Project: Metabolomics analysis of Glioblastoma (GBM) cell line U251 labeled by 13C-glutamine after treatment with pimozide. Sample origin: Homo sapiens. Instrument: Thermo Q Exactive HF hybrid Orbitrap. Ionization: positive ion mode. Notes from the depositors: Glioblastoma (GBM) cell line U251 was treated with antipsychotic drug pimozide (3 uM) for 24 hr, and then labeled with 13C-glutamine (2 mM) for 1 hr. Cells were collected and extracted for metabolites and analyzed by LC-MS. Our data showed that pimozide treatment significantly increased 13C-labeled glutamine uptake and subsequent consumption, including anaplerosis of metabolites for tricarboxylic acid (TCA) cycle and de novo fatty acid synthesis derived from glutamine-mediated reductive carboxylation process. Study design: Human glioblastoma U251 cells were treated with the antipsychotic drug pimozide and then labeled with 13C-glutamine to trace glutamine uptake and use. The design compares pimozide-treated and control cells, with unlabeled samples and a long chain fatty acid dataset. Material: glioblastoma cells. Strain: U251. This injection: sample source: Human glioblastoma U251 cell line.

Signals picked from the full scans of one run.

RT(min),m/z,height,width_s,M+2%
2.20,404.219,1.5e5,1,-
2.20,265.164,5.5e5,2,10
2.20,372.310,2.7e5,1,-
2.20,287.146,2.1e5,3,-
2.20,370.293,1.9e5,1,-
2.20,514.322,1.6e5,1,-
2.20,201.112,4.8e5,2,-
2.20,218.138,3.9e5,2,-
2.20,230.138,2.3e5,2,-
2.20,213.112,2.2e5,2,-
2.20,137.096,2.0e5,2,-
2.20,232.154,1.9e5,2,-
2.20,470.294,1.7e5,1,-
2.20,179.106,1.7e5,2,-
2.20,336.201,1.5e5,3,-
2.20,149.023,7.8e5,1,-
2.20,183.101,6.3e5,2,-
2.20,223.095,3.3e5,1,-
2.21,173.078,5.1e5,2,-
2.21,89.059,2.5e5,1,-
2.21,274.164,2.0e5,2,-
2.21,189.052,1.7e5,2,-
2.21,426.269,1.5e5,1,-
2.21,241.179,2.6e5,2,-
2.21,165.091,1.8e5,2,-
2.21,127.075,1.8e5,2,-
2.21,239.127,1.5e5,2,-
2.21,382.243,1.5e5,1,-
2.21,187.096,4.4e5,1,-
2.21,260.148,1.9e5,2,-
2.21,354.211,2.9e5,2,-
2.21,412.253,1.6e5,2,-
2.21,269.174,1.5e5,2,-
2.21,209.078,1.5e5,1,-
2.22,169.086,1.0e6,1,-
2.22,272.221,9.6e5,1,-
2.22,181.026,6.2e5,1,-
2.22,141.091,3.6e5,3,-
2.22,254.211,3.3e5,1,-
2.22,198.052,2.8e5,1,-
2.22,398.238,2.3e5,2,-
2.22,410.238,1.7e5,2,-
2.22,111.080,1.7e5,36,-
2.22,227.164,1.6e5,2,-
2.22,276.143,1.5e5,2,-
2.22,113.059,1.6e5,3,-
2.22,262.128,1.6e5,18,-
2.22,128.107,1.6e5,5,-
2.23,240.195,1.6e5,1,-
2.23,258.206,3.4e5,1,-
2.23,124.052,2.7e5,2,-
2.23,340.195,2.4e5,5,-
2.23,213.148,2.3e5,3,-
2.23,190.107,2.2e5,2,-
2.24,102.127,8.1e5,68,-
2.24,352.195,2.2e5,7,-
2.25,124.087,1.9e5,27,-
2.25,472.220,1.5e5,3,-
2.25,125.071,4.1e5,81,-
2.26,88.112,2.0e5,5,-
2.27,394.243,5.4e5,3,-
2.27,88.112,2.1e5,26,-
2.27,181.158,1.8e5,3,-
2.27,208.169,2.8e5,3,-
2.27,302.242,2.1e5,3,-
2.28,275.232,8.9e5,3,-
2.28,282.146,6.9e5,3,9
2.28,180.174,5.6e5,3,-
2.28,487.275,2.9e5,3,-
2.28,361.268,1.7e5,3,-
2.28,198.185,7.8e5,3,-
2.28,487.373,2.8e5,2,-
2.28,163.148,2.1e5,3,-
2.28,389.210,1.7e5,3,-
2.28,379.244,1.5e5,3,-
2.28,584.087,4.8e5,42,-
2.28,359.253,3.4e5,3,-
2.29,405.009,3.5e5,48,-
2.29,186.034,1.9e5,13,-
2.32,244.092,1.0e6,23,-
2.32,112.050,9.8e5,23,-
2.32,148.023,4.7e5,17,-
2.32,243.087,2.1e5,4,-
2.33,160.075,2.3e5,3,-
2.33,205.126,2.1e5,17,-
2.34,424.100,2.3e5,18,-
2.36,233.077,1.8e5,9,-
2.36,100.021,5.3e5,17,-
2.37,422.036,1.7e5,50,-
2.37,202.180,5.6e5,24,-
2.37,61.040,2.0e5,27,-
2.39,74.060,3.8e5,6,-
2.40,69.045,4.5e5,19,-
2.41,124.097,5.0e5,2,-
2.41,129.052,2.4e5,2,-
2.41,107.070,3.2e5,2,-
2.41,84.044,3.9e5,26,-
2.41,229.104,1.9e5,5,-
2.42,379.224,3.4e5,2,-
2.42,252.157,3.4e5,1,-
2.42,184.169,2.7e5,1,-
2.42,166.159,2.5e5,1,-
2.42,268.131,2.0e5,1,-
2.42,261.217,1.6e5,2,-
2.42,287.196,1.9e5,2,-
2.42,352.194,1.5e5,2,-
2.43,246.169,1.0e6,2,-
2.45,238.141,3.4e5,2,-
2.45,254.114,2.0e5,2,-
2.45,152.143,3.4e5,2,-
2.45,365.209,3.1e5,2,-
2.45,247.201,2.2e5,2,-
2.45,153.127,1.5e5,2,-
2.45,170.153,4.6e5,2,-
2.45,637.155,1.7e5,17,-
2.45,135.116,1.7e5,2,-
2.47,74.060,4.2e5,16,-
2.47,190.071,8.9e5,13,-
2.47,346.045,3.1e5,22,-
2.47,233.058,2.1e5,18,-
2.47,286.310,1.6e5,3,-
2.47,179.048,4.0e5,19,-
2.48,311.088,4.0e5,22,-
2.49,252.143,1.8e5,3,-
2.50,257.098,1.6e5,3,-
2.50,217.107,4.3e5,3,-
2.50,235.117,2.4e5,3,-
2.53,84.081,4.0e5,22,-
2.53,108.080,4.2e5,15,-
2.56,232.154,1.0e6,8,-
2.56,258.278,1.6e5,7,-
2.60,184.133,4.5e5,5,-
2.60,202.143,2.7e5,5,-
2.63,141.958,3.8e5,44,-
2.64,625.112,2.0e5,48,-
2.66,182.985,3.4e5,34,-
2.67,258.169,3.1e5,12,-
2.67,168.065,4.8e5,27,-
2.67,204.086,3.0e5,76,-
2.67,84.044,2.2e5,4,-
2.70,361.182,1.9e5,18,-
2.70,210.043,1.6e5,8,-
2.72,74.060,3.9e5,6,-
2.73,84.081,3.4e5,13,-
2.76,221.092,4.7e5,9,-
2.77,84.044,2.2e5,39,-
2.79,74.060,4.2e5,7,-
2.81,69.045,4.6e5,28,-
2.86,150.058,2.4e5,4,-
2.86,230.247,1.5e5,12,-
2.87,97.039,2.7e5,52,-
2.87,121.064,2.4e5,16,-
2.88,308.582,1.8e5,30,-
2.88,84.081,3.7e5,2,-
2.88,60.081,2.2e5,17,-
2.90,61.028,2.5e5,4,-
2.90,184.086,4.5e5,15,-
2.90,166.058,7.9e5,16,-
2.90,226.180,2.3e5,18,-
2.93,91.054,8.2e5,15,-
2.93,86.096,3.3e5,1,-
2.93,95.049,6.8e5,14,-
2.93,629.157,2.0e5,15,-
2.93,425.263,1.8e5,9,-
2.93,118.065,1.7e5,11,-
2.93,504.154,4.8e5,13,-
2.94,137.079,6.9e5,15,-
2.94,472.155,1.8e5,11,-
2.95,74.060,4.0e5,94,-
2.98,291.082,3.1e5,15,-
3.03,84.081,3.6e5,26,-
3.03,61.028,3.5e5,7,-
3.04,242.641,2.6e5,25,-
3.04,392.227,1.7e5,18,-
3.05,87.100,9.7e5,12,-
3.06,69.070,5.2e5,13,-
3.06,344.058,5.1e5,16,-
3.06,304.065,3.8e5,16,-
3.06,360.031,2.0e5,15,-
3.06,635.138,2.0e5,30,-
3.06,324.081,2.4e5,16,-
3.07,330.245,1.6e5,13,-
3.09,188.128,3.6e5,10,-
3.09,550.411,2.6e5,16,-
3.09,319.222,5.2e5,8,-
3.10,170.117,3.9e5,10,-
3.16,61.028,4.8e5,8,-
3.16,274.273,2.3e5,12,-
3.17,60.081,2.0e5,6,-
3.17,739.180,1.7e5,15,-
3.18,69.045,4.8e5,17,-
3.21,61.028,4.7e5,3,-
3.24,185.164,6.4e5,25,-
3.24,436.191,2.8e5,13,-
3.24,352.116,2.5e5,24,-
3.25,61.028,5.8e5,25,-
3.25,132.066,2.2e5,9,-
3.27,60.081,1.7e5,12,-
3.30,408.291,2.5e5,10,-
3.30,216.159,1.8e5,9,-
3.33,84.081,2.6e5,1,-
3.33,305.097,8.2e5,15,-
3.33,437.133,3.5e5,21,-
3.33,198.148,2.3e5,10,-
3.34,250.037,2.9e5,22,-
3.36,74.096,2.9e5,23,-
3.37,69.045,4.5e5,10,-
3.37,263.159,2.6e5,23,-
3.38,222.112,2.2e5,175,-
3.38,371.097,1.5e5,18,-
3.43,84.044,1.8e5,20,-
3.44,60.081,1.6e5,42,-
3.46,69.045,4.5e5,20,-
3.49,630.068,2.3e5,42,-
3.51,237.087,2.9e5,8,-
3.53,205.064,6.9e5,11,-
3.54,134.106,4.2e5,10,-
3.54,739.181,2.9e5,12,-
3.54,550.411,2.4e5,17,-
3.56,322.106,2.2e5,15,-
3.56,212.053,1.8e5,11,-
3.56,190.071,4.8e5,16,-
3.57,321.165,5.6e5,11,-
3.57,158.154,1.9e5,35,-
3.60,221.092,3.4e5,12,-
3.65,744.080,1.8e5,25,-
3.65,132.077,3.9e5,8,-
3.66,156.076,6.5e5,15,-
3.73,152.070,6.2e5,16,-
3.78,69.045,4.3e5,14,-
3.85,61.028,6.2e5,4,-
3.89,176.037,6.0e5,14,-
3.89,69.070,4.8e5,11,-
3.90,385.128,3.0e5,36,-
3.91,87.100,1.0e6,14,-
3.94,144.982,4.0e5,60,-
3.98,332.188,2.0e5,12,-
3.99,432.235,2.0e5,39,-
4.06,146.980,2.0e5,54,-
4.08,220.081,1.7e5,15,-
4.08,118.065,1.5e5,9,-
4.09,405.207,2.0e5,17,-
4.09,146.117,1.6e5,12,-
4.10,424.101,2.9e5,30,-
4.14,95.049,5.1e5,15,-
4.14,406.242,2.4e5,29,-
4.15,436.253,2.4e5,30,-
4.15,91.054,6.6e5,14,-
4.16,504.243,1.9e5,9,-
4.16,175.086,5.6e5,3,-
4.16,492.321,1.7e5,2,-
4.16,494.295,2.8e5,26,-
4.16,394.242,2.6e5,42,-
4.17,363.154,1.8e5,9,-
4.17,147.044,1.1e6,14,-
4.17,455.267,1.9e5,11,-
4.17,362.216,1.8e5,38,-
4.17,522.290,1.6e5,15,-
4.17,450.269,3.4e5,26,-
4.17,121.064,2.0e5,14,-
4.17,392.227,5.6e5,29,-
4.17,244.190,1.8e5,7,-
4.17,226.180,1.5e5,6,-
4.19,376.232,2.2e5,41,-
4.19,454.264,9.0e5,12,-
4.19,438.268,5.0e5,27,-
4.19,121.039,2.6e5,4,-
4.19,510.290,2.2e5,17,-
4.19,404.227,2.0e5,25,-
4.19,139.050,2.9e5,4,-
4.19,568.332,1.9e5,15,-
4.19,448.253,1.8e5,25,-
4.19,401.154,1.6e5,11,-
4.20,468.279,3.1e5,17,-
4.20,319.222,1.6e5,9,-
4.21,503.150,7.1e5,14,-
4.21,466.264,7.0e5,11,-
4.21,380.227,4.4e5,43,-
4.21,512.306,3.4e5,15,-
4.21,515.110,1.9e5,23,-
4.21,420.258,1.8e5,30,-
4.21,173.984,2.4e5,32,-
4.21,190.053,2.1e5,3,-
4.22,402.357,1.8e5,2,-
4.22,358.205,1.7e5,3,-
4.22,467.267,1.7e5,10,-
4.22,506.295,1.5e5,26,-
4.22,504.154,1.7e5,12,-
4.23,452.284,1.5e5,18,-
4.24,524.306,2.8e5,16,-
4.24,478.263,1.7e5,11,-
4.24,422.237,1.5e5,24,-
4.24,480.279,1.9e5,15,-
4.25,174.022,4.9e5,2,-
4.25,186.034,2.1e5,25,-
4.26,128.070,2.3e5,12,-
4.26,145.097,3.2e5,11,-
4.26,111.044,1.6e5,12,-
4.27,314.180,3.0e5,2,16
4.27,184.133,1.8e5,2,-
4.27,262.128,2.7e5,5,-
4.28,210.089,1.1e6,2,-
4.28,286.310,2.0e5,1,-
4.28,116.143,2.7e5,2,-
4.28,177.041,1.9e5,6,-
4.28,260.185,1.9e5,1,-
4.29,258.279,7.5e5,1,-
4.29,128.107,5.7e5,2,-
4.29,222.148,2.8e5,1,-
4.29,244.263,1.7e5,1,-
4.29,330.336,1.9e5,1,-
4.29,178.033,1.5e5,6,-
4.29,244.154,7.8e5,1,-
4.30,302.304,4.5e5,1,-
4.30,272.258,3.6e5,1,-
4.30,192.113,4.6e5,1,-
4.30,542.317,1.8e5,9,-
4.31,586.342,1.6e5,10,-
4.31,146.154,3.2e5,1,-
4.31,198.127,8.3e5,2,-
4.32,194.128,4.5e5,2,-
4.32,246.242,4.1e5,1,-
4.32,174.185,3.7e5,1,-
4.32,528.301,2.8e5,22,-
4.33,132.077,2.1e5,13,-
4.33,332.188,1.8e5,3,-
4.34,253.128,1.8e5,3,-
4.34,270.154,2.3e5,3,-
4.34,232.136,9.3e5,4,-
4.36,188.128,3.1e5,33,-
4.37,170.117,3.8e5,27,-
4.39,262.128,1.6e5,3,-
4.39,247.155,5.0e5,5,-
4.43,218.120,3.7e5,12,-
4.43,540.301,2.1e5,20,-
4.43,202.180,2.8e5,20,-
4.44,453.171,8.2e5,19,-
4.45,454.174,2.0e5,17,-
4.45,282.119,1.8e5,13,-
4.45,360.032,4.2e5,11,-
4.45,239.175,1.6e5,4,-
4.46,209.102,3.0e5,3,-
4.46,231.083,2.0e5,3,-
4.46,323.079,1.0e6,14,-
4.46,74.096,3.7e5,69,-
4.46,174.058,2.0e5,3,-
4.47,344.058,1.1e6,12,-
4.47,338.217,1.7e5,35,-
4.47,144.065,5.9e5,3,-
4.47,160.133,4.1e5,5,-
4.47,665.126,2.8e5,9,-
4.47,150.058,2.2e5,2,-
4.47,60.081,2.5e5,13,-
4.48,304.065,3.6e5,12,-
4.48,324.081,2.1e5,12,-
4.48,143.118,7.3e5,4,-
4.49,204.123,8.7e5,5,-
4.50,345.061,1.5e5,10,-
4.51,792.584,1.8e5,6,-
4.52,88.112,1.0e6,19,-
4.52,428.248,2.3e5,31,-
4.52,836.609,2.4e5,5,-
4.52,834.596,2.2e5,4,-
4.52,796.615,2.1e5,3,-
4.52,832.579,1.7e5,4,-
4.53,794.601,3.6e5,5,-
4.53,74.060,3.5e5,19,-
4.54,768.586,2.9e5,6,-
4.54,770.596,1.5e5,4,-
4.54,117.102,1.5e5,12,-
4.55,809.584,3.7e5,6,-
4.55,806.564,2.1e5,5,-
4.55,813.614,1.5e5,4,-
4.56,808.580,7.6e5,6,-
4.57,782.564,7.5e5,5,-
4.57,810.595,6.4e5,6,-
4.57,746.607,3.6e5,2,-
4.57,812.610,3.3e5,5,-
4.57,744.592,2.4e5,2,-
4.57,814.625,1.6e5,3,-
4.58,747.610,1.7e5,3,-
4.58,300.201,1.5e5,18,-
4.58,84.081,4.1e5,18,-
4.58,744.585,2.1e5,2,-
4.58,746.599,3.5e5,1,-
4.58,716.557,3.0e5,3,-
4.58,780.548,3.0e5,4,-
4.58,472.274,2.1e5,17,-
4.59,718.574,6.2e5,3,-
4.59,414.232,4.6e5,21,-
4.59,772.576,4.0e5,3,-
4.59,398.238,2.7e5,20,-
4.59,774.591,1.7e5,3,-
4.60,728.519,5.1e5,4,-
4.60,754.532,2.7e5,4,-
4.60,731.538,1.0e6,4,-
4.60,746.568,3.0e5,1,-
4.61,247.166,1.7e5,14,-
4.61,744.551,1.6e5,3,-
4.61,763.589,1.8e5,4,-
